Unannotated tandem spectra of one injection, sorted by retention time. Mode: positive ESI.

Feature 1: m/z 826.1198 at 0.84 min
m/z;Relative
146.0611;4
188.0702;50
189.0724;6
205.0970;16
622.0268;100
623.0266;15

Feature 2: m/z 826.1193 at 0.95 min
m/z;Relative
188.0698;51
203.0531;18
205.0976;18
518.8925;4
621.9279;6
622.0272;100
623.0430;12
623.9861;5
644.0107;12
644.8630;4

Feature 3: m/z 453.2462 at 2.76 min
m/z;Relative
86.0963;6
102.0541;5
103.0534;4
112.0880;5
120.0803;100
121.0835;9
129.1024;7
157.0975;5
157.1342;4
158.0926;12
172.0731;6
173.0918;9
175.1197;19
201.0866;8
233.1648;41
234.1696;5
243.1455;9
257.1583;7
261.1595;9
283.1024;5
301.1138;6
314.1823;7
428.2248;6
445.2524;20

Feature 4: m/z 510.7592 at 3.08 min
m/z;Relative
86.0948;5
120.0806;22
129.1029;5
130.0638;6
157.1334;6
158.0911;8
172.0734;6
175.0855;15
175.1191;16
190.0848;8
201.0858;4
235.1076;100
236.1117;11
243.1445;7
257.1617;5
263.1031;24
264.1055;5
271.1392;4
445.2525;16

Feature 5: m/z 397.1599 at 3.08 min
m/z;Relative
313.2109;3
339.2264;2
361.1881;13
397.1600;100

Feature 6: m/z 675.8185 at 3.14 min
m/z;Relative
102.0542;20
117.0621;11
120.0811;37
121.0852;8
145.0604;26
158.0907;8
159.0753;9
175.1184;36
187.0712;56
226.0817;9
233.1698;8
243.1451;10
244.0944;12
247.1058;11
263.0992;9
274.1020;24
283.1086;8
284.0887;11
302.0953;16
320.1277;10
331.1220;11
331.2054;10
359.1197;8
376.1570;8
400.1422;10
428.1435;28
428.2266;8
445.2526;72
446.1499;17
446.2546;15
556.2786;10
574.2965;33
575.2061;8
575.2877;10
645.3342;100
646.3328;34

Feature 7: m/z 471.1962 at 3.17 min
m/z;Relative
183.0971;1
213.1104;1
213.9944;1
259.1065;1
271.1502;1
281.0284;1
285.1246;1
286.1334;1
361.1729;1
435.2210;10
436.2162;2
471.1962;100

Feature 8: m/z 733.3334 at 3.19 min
m/z;Relative
120.0806;22
130.0485;8
158.0932;8
159.0765;15
175.0716;32
175.1188;26
185.0559;46
187.0704;50
203.0649;25
242.0767;66
243.0803;8
243.1434;9
244.0912;23
260.0878;21
274.1046;11
284.0875;12
302.0986;10
320.1237;11
341.1111;12
359.1181;19
361.1369;10
371.1186;10
388.2271;12
389.1308;19
428.1413;11
445.2505;72
446.1505;16
446.2544;15
543.1708;11
561.1791;15
574.2942;48
575.2973;17
645.3324;100
646.3367;33
690.2389;12
708.2440;9

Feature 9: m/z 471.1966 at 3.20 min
m/z;Relative
183.1009;2
435.2186;15
436.2224;2
471.1962;100

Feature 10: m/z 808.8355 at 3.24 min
m/z;Relative
127.0492;14
159.0762;12
175.1176;31
187.0703;27
238.0806;21
242.0776;20
256.0930;50
285.1199;14
295.0999;15
313.1175;47
314.1129;11
331.2091;11
343.1233;15
354.0673;22
371.1103;15
388.2287;17
396.1517;12
414.1630;18
424.1517;15
428.1409;23
442.1567;39
445.2506;91
446.2541;24
512.1382;14
543.1697;12
574.2950;80
575.3018;22
596.1971;13
614.2037;16
645.3320;100
646.3434;35
758.4158;57
759.4125;23
760.3449;12
761.2690;15
808.8364;11

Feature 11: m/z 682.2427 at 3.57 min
m/z;Relative
120.0806;100
121.0840;10
205.0933;4
240.1362;6
253.1197;9
325.0976;8
337.1524;7
354.1787;4
434.1449;6
437.1444;7
454.1423;4
463.1599;5
482.6513;12
483.1503;5
491.6621;5
542.1938;8
542.6936;4
565.1848;4
565.7061;5
566.1312;5
616.2259;4
616.7119;4
622.0341;8
629.7101;6
638.7205;13
639.2281;7
649.1880;5
667.1906;4
673.2288;6
673.7418;8
682.2420;46

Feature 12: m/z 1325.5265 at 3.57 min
m/z;Relative
344.1216;8
373.1407;11
382.1729;26
430.1507;9
473.1624;9
497.2021;34
586.2488;23
594.2142;15
595.2215;9
611.2390;45
612.2385;10
716.3046;9
722.2745;10
723.2703;18
740.2803;100
741.2809;53
742.2942;12
851.3188;14
852.3064;28
853.3094;11
869.3323;62
870.3242;24
871.3202;10
908.3174;10
909.3260;30
910.3276;15
926.3535;65
927.3448;30
1045.4146;16
1056.4092;10
1073.4138;55
1074.4171;33
1075.4302;10
1220.4768;19
1221.4980;16
1325.5172;10

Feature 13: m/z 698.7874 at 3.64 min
m/z;Relative
120.0801;97
121.0835;10
159.0760;9
177.0864;100
178.0904;7
205.0972;6
207.1138;16
214.1181;7
217.0934;4
230.0785;16
235.1065;27
240.1343;19
244.0916;8
259.0938;4
267.1499;6
268.1284;12
299.1003;4
306.1477;6
316.1255;6
324.1552;13
337.1496;13
344.1189;7
354.1768;7
373.1349;4
382.1725;22
383.1656;6
413.1404;4
430.1531;7
479.1866;4
480.1718;6
497.1968;23
498.2049;7
549.1909;4
594.2183;8
611.2399;10
612.2357;4

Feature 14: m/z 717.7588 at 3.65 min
m/z;Relative
120.0807;80
121.0852;7
177.0880;23
205.0989;5
207.1119;8
214.1166;5
230.0777;6
235.1073;11
240.1360;9
267.1506;6
325.0972;5
337.1487;8
382.1738;5
434.1466;7
434.6514;5
437.1461;13
469.6611;13
470.1681;10
473.6501;5
482.6597;10
497.1978;5
527.6838;5
542.1895;10
552.1688;5
615.7362;7
616.2368;5
649.1991;9
673.2421;6
673.7308;7
674.2282;5
682.2389;13
682.7449;13
683.2413;5
708.7657;5
709.2546;14
717.7620;100

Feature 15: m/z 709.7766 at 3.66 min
m/z;Relative
103.0559;4
120.0798;100
121.0847;11
159.0751;10
177.0882;63
178.0880;7
207.1120;20
214.1179;5
235.1067;17
236.1107;4
240.1338;10
241.1354;4
267.1444;5
268.1297;5
306.1452;4
337.1496;13
346.1389;9
382.1767;5
404.1643;4
447.1973;4
497.1925;8
633.2258;4
679.2703;4

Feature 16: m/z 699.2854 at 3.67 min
m/z;Relative
103.0534;5
120.0800;100
121.0834;10
159.0755;7
177.0871;72
178.0915;6
207.1128;20
214.1193;4
230.0790;9
231.0661;5
235.1069;19
240.1341;24
244.0934;8
267.1495;5
268.1284;9
306.1428;6
316.1118;5
324.1562;7
327.0951;6
337.1530;10
345.1014;6
354.1783;6
359.1205;4
373.1366;5
382.1703;10
412.1462;4
430.1555;7
480.1748;5
497.1987;14
498.1937;7
549.1957;5
594.2139;6
611.2454;6

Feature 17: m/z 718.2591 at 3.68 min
m/z;Relative
120.0802;100
121.0838;11
177.0873;46
178.0913;9
207.1154;19
214.1168;8
235.1108;12
240.1380;11
268.1241;9
337.1558;11
405.1421;9
437.1461;10
469.6689;16
470.1664;8
482.6575;20
483.1457;9
527.1882;18
527.6830;8
534.1700;7
542.1955;9
550.2206;8
552.1601;8
570.1582;7
576.1776;7
584.6942;9
647.2036;8
649.1917;11
650.1693;9
650.2010;8
673.2340;10
673.7211;9
682.2484;9
682.7318;9
708.7551;7
709.2537;14
718.2599;70

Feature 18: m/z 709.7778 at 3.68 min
m/z;Relative
97.0638;6
120.0811;91
121.0828;11
159.0751;12
177.0865;100
178.0881;10
199.0733;8
203.0519;5
207.1154;10
230.0740;8
235.1069;21
236.1125;5
240.1331;14
241.0799;8
244.0892;6
268.1361;6
306.1491;5
324.1525;11
325.1612;6
334.1354;6
347.1393;8
382.1775;12
383.1505;5
435.1870;5
453.1250;5
457.1143;6
498.1885;6
519.1851;8
550.2305;14
566.2174;5
679.2580;6
701.2617;6

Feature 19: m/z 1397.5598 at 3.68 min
m/z;Relative
244.0929;20
316.1215;19
345.1093;16
355.1225;18
373.1358;20
382.1753;30
430.1661;21
481.2071;22
497.1918;22
498.1834;19
577.2167;20
595.1929;18
611.2473;29
612.2307;37
657.2805;30
658.2906;26
740.2856;65
741.2775;100
742.2635;37
852.3024;32
853.2961;24
869.3243;38
870.3162;81
871.3163;25
909.3289;27
910.3266;36
911.3062;23
926.3510;46
927.3389;51
928.3333;21
1046.4274;19
1073.3932;31
1074.4006;76
1075.4205;29
1221.4714;31
1222.4677;25

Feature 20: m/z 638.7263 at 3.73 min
m/z;Relative
120.0801;100
121.0842;9
166.0851;15
177.1015;5
240.1331;7
268.1320;6
311.1020;6
321.0541;5
325.0934;9
337.1498;7
365.0408;5
376.1254;5
437.1451;12
440.1410;8
448.1454;5
454.1435;7
463.1615;5
482.6502;10
483.1511;10
491.6581;12
492.1600;6
542.6813;5
552.1714;6
556.6780;6
565.1931;21
565.6918;13
570.1483;5
616.1586;8
630.2164;4
633.1780;7
638.7261;38

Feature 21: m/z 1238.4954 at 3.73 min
m/z;Relative
244.0926;10
373.1342;11
382.1712;22
430.1558;8
488.1620;7
497.1992;39
498.1969;7
499.2189;9
566.2173;8
583.2476;7
594.2170;13
602.2060;7
611.2431;36
612.2401;13
628.2623;9
722.2745;11
723.2571;18
724.2630;7
740.2853;100
741.2849;41
742.2912;16
851.3184;10
852.3010;21
853.3043;9
869.3275;38
870.3284;16
908.3396;7
909.3236;21
910.3320;9
926.3489;38
927.3502;17
928.3473;7
1045.4187;8
1073.4164;24
1074.4156;14
1238.4973;7

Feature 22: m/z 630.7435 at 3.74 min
m/z;Relative
103.0532;4
120.0797;100
121.0809;7
166.0835;28
167.0892;4
169.0632;6
177.1032;12
213.0552;4
214.1163;7
240.1322;7
241.0810;6
268.1252;5
354.1710;4
360.1558;4
374.1279;6
392.1540;6
447.1954;7
571.2151;7
617.2145;7

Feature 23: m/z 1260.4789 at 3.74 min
m/z;Relative
230.0733;2
244.0933;3
337.1473;2
497.1949;5
499.2144;3
566.2211;2
594.2150;4
611.2435;8
612.2353;4
695.2794;2
722.2875;3
723.2542;3
724.2646;4
740.2806;11
741.2832;4
742.2809;4
742.3240;2
762.2560;2
764.2883;8
780.2600;2
851.2959;2
852.3208;3
853.2794;3
869.3159;7
870.3305;3
871.3317;2
891.3079;4
909.3284;4
926.3339;7
927.3464;3
928.3514;3
1073.4225;3
1074.4177;3
1113.4410;3
1238.4924;3
1260.4777;100

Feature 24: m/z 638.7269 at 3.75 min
m/z;Relative
102.0557;4
120.0804;100
121.0847;8
166.0833;14
169.0575;5
177.1013;5
240.1332;6
267.1558;4
337.1462;6
390.1111;4
437.1520;6
440.1419;4
454.1458;6
483.1515;7
488.1370;5
491.6576;4
505.6545;4
552.1699;7
556.6823;7
565.1854;10
565.6910;8
566.1882;5
616.1801;5
633.1738;5
638.7335;16

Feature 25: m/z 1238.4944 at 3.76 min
m/z;Relative
230.0761;13
244.0930;11
313.1501;8
316.1177;8
355.1230;8
373.1370;14
382.1703;22
430.1513;15
497.1974;41
498.2007;10
528.1577;8
577.2095;9
593.2321;10
594.2184;19
602.1985;9
611.2423;31
612.2375;16
628.2661;8
642.2084;9
722.2898;9
723.2650;18
724.2515;8
740.2873;100
741.2862;39
742.3002;17
852.3094;15
869.3244;35
870.3170;18
871.3261;10
909.3269;24
910.3356;9
926.3422;25
927.3508;17
1073.4094;21
1074.4189;13
1221.4895;8

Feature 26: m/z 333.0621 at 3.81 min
m/z;Relative
168.0794;4
183.0549;5
185.0670;6
185.1028;4
198.0831;5
199.1266;6
209.1121;8
212.0960;12
213.1012;31
214.1104;5
225.0682;7
226.0755;51
227.0781;7
227.1151;11
228.1222;6
229.0982;16
237.1020;8
239.0817;8
240.0887;17
241.0961;100
242.0584;4
242.0980;12
255.1153;32
283.1067;33
284.1045;7
331.2092;5
333.0594;14

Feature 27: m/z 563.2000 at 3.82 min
m/z;Relative
251.0675;6
333.0610;13
345.1823;5
385.0428;7
424.9985;6
527.1781;6
527.2209;7
528.2410;5
563.1978;100

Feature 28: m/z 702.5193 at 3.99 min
m/z;Relative
96.9231;4
102.0516;9
103.0545;5
120.0794;25
129.1020;11
136.0738;20
141.0632;8
145.0617;12
158.0936;10
159.0774;8
174.1298;5
176.1092;7
183.1524;5
187.0689;14
204.1023;5
205.0960;6
211.1435;9
215.1134;9
221.1306;60
222.1283;9
223.1133;6
232.0987;4
232.1414;30
234.1440;5
255.0659;4
293.1099;5
313.1263;6
347.1664;12
348.1706;6
447.2505;4
460.2468;22
461.2658;5
644.0080;100
645.0181;13

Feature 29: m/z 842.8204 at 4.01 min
m/z;Relative
112.0913;5
120.0785;7
129.1013;7
145.0629;6
177.0975;5
184.0773;12
187.0744;9
193.0975;5
205.0964;7
221.0968;13
221.1273;100
222.1336;15
231.1107;6
232.1390;26
233.1253;6
249.1247;9
301.1413;6
306.1493;5
371.1512;7
402.1646;5
517.1999;5
659.9707;5

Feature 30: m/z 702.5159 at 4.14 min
m/z;Relative
102.0561;12
115.0885;4
117.0651;6
119.0495;4
120.0814;46
129.1011;20
136.0762;22
141.0664;6
145.0518;4
158.0943;6
159.0758;11
170.0412;4
173.1286;4
176.1099;15
177.1059;11
184.0726;18
187.0689;19
193.0978;4
205.0991;8
221.1274;100
222.1335;10
226.1211;7
232.1398;43
233.1432;5
240.1314;5
242.1355;5
249.1230;10
251.1068;5
257.1994;10
285.1185;5
347.1706;10
460.2516;10
623.3044;4
644.0071;38
645.0118;5

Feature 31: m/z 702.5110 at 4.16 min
m/z;Relative
101.0734;6
117.0633;6
120.0627;6
120.0805;23
127.0509;5
129.1026;25
136.0770;19
141.0652;5
145.0602;11
158.0961;9
159.0743;8
173.0930;7
176.1050;10
177.1013;5
184.0725;11
187.0727;22
189.0776;5
201.0859;4
203.1265;8
215.1204;5
221.1292;100
222.1308;14
223.1087;11
232.1416;44
249.1186;11
249.1690;7
275.1042;6
303.1422;5
306.1463;6
330.1373;8
331.1437;5
347.1676;27
460.2562;10
461.2529;6
644.0129;58
644.9860;6

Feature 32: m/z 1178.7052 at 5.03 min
m/z;Relative
104.1116;7
108.0453;7
126.0526;26
144.0655;18
154.0472;7
161.0947;15
167.0339;12
168.0631;15
179.0355;9
184.0602;6
186.0747;63
187.0798;8
189.0876;18
197.0448;17
204.0863;69
205.0917;12
214.0740;17
217.0810;38
242.1456;6
256.0825;7
257.0887;6
274.0925;100
275.0903;23
276.0983;10
288.1174;13
292.1012;40
300.1602;6
316.1094;7
366.1403;14
385.1357;7
387.1530;6
389.1712;8
417.1743;9
532.1938;11
672.2240;6
1097.5850;11

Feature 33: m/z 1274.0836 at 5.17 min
m/z;Relative
119.0817;13
120.0799;9
129.1019;27
136.0770;12
159.0912;11
195.0756;8
198.1203;8
202.1218;8
226.1172;31
230.1132;100
231.1152;9
242.1857;8
244.0923;7
245.0765;8
247.1384;9
337.1481;10
341.1484;8
354.1790;19
355.1765;8
358.1715;69
359.1755;16
373.1334;8
462.2174;37
463.2162;13
469.2047;14
575.3048;31
583.2866;8
598.2468;13
674.3770;11
709.2800;8
711.3482;11
729.2823;15
761.4021;32
762.4012;11
874.4895;23
875.4926;11

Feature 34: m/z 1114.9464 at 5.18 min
m/z;Relative
101.0686;13
120.0815;41
129.1019;44
136.0750;28
148.0620;21
159.0737;12
159.0935;15
213.1634;12
217.0804;30
221.1287;20
226.1186;30
230.1146;100
231.1142;16
242.1834;24
244.0931;21
245.0782;20
257.1295;14
334.1255;13
345.1404;17
354.1765;24
358.1715;98
462.2176;71
463.2261;24
469.2047;16
492.2092;13
575.3016;58
576.3083;20
583.2843;11
598.2510;20
674.3789;31
729.2928;19
761.4058;76
762.4035;28
874.4904;66
875.4901;42
973.5516;16

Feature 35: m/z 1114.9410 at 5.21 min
m/z;Relative
101.0706;35
120.0800;53
129.1017;61
136.0750;37
148.0591;20
159.0907;25
189.0850;15
195.0761;16
226.1196;36
230.1135;100
231.1152;18
242.1860;26
244.0920;22
247.1376;16
249.1222;19
282.1826;20
300.1887;16
334.1212;16
345.1416;20
354.1743;23
358.1718;70
381.1746;15
444.2094;14
462.2199;99
463.2247;17
469.2026;19
492.2076;17
575.2994;54
576.3058;19
674.3691;26
729.2849;15
761.4045;84
762.4067;33
874.4893;74
875.4877;44
973.5565;15

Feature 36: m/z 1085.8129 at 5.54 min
m/z;Relative
101.0725;7
120.0805;60
129.1020;18
136.0755;44
141.0670;6
141.1014;19
159.0744;7
169.0976;24
173.1275;6
191.1044;9
216.0978;13
219.1463;7
230.1109;9
243.1290;8
269.1257;7
270.1427;16
283.1414;8
288.1551;100
289.1601;18
311.1404;7
312.1500;6
359.1717;7
376.1870;7
379.1605;9
382.2068;7
383.1961;7
398.1812;7
398.2048;11
416.2125;22
440.2129;30
441.2184;8
529.2609;8
556.2740;6
574.2831;15
687.3589;9
816.4053;9

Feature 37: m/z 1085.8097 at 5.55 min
m/z;Relative
101.0716;7
120.0804;35
121.0841;7
129.1003;10
136.0749;49
137.0773;6
141.1009;12
169.0975;17
170.1001;8
173.0942;8
173.1246;6
191.1034;7
216.0967;22
229.1173;8
230.1161;9
248.1269;8
254.1493;8
269.1258;7
270.1452;21
283.1404;9
288.1561;100
289.1576;21
311.1378;7
330.1755;7
398.1966;11
416.2118;21
417.2119;7
422.2057;8
440.2109;23
441.2206;9
511.2513;8
556.2723;7
574.2761;7
594.2596;8
687.3591;10
816.4130;6

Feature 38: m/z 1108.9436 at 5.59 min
m/z;Relative
84.0445;10
101.0710;19
120.0790;46
129.1019;33
136.0764;60
147.0763;33
169.0949;14
173.1264;16
201.1218;11
213.0904;10
216.0986;16
219.1506;14
223.1081;11
229.1187;13
230.1145;26
231.0955;12
240.1338;10
248.1257;49
270.1470;22
276.1371;16
283.1461;11
288.1550;30
289.1595;14
311.1380;11
315.1593;10
398.1814;11
398.2067;20
399.1980;16
416.2136;100
417.2188;20
422.2004;10
440.2085;37
441.2098;14
526.2438;14
702.3322;16
815.4202;10

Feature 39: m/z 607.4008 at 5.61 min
m/z;Relative
213.0856;3
397.2083;3
404.1809;2
449.1887;2
607.4029;100

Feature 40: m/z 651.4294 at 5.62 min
m/z;Relative
103.0550;3
184.0767;4
299.1388;10
510.2936;3
651.4275;100

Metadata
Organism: Homo sapiens
MS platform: maXis
Sample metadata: material: plasma
Dataset: S aureus infection biomarkers
Keywords: GNPS, Metabolomics, plasma, human
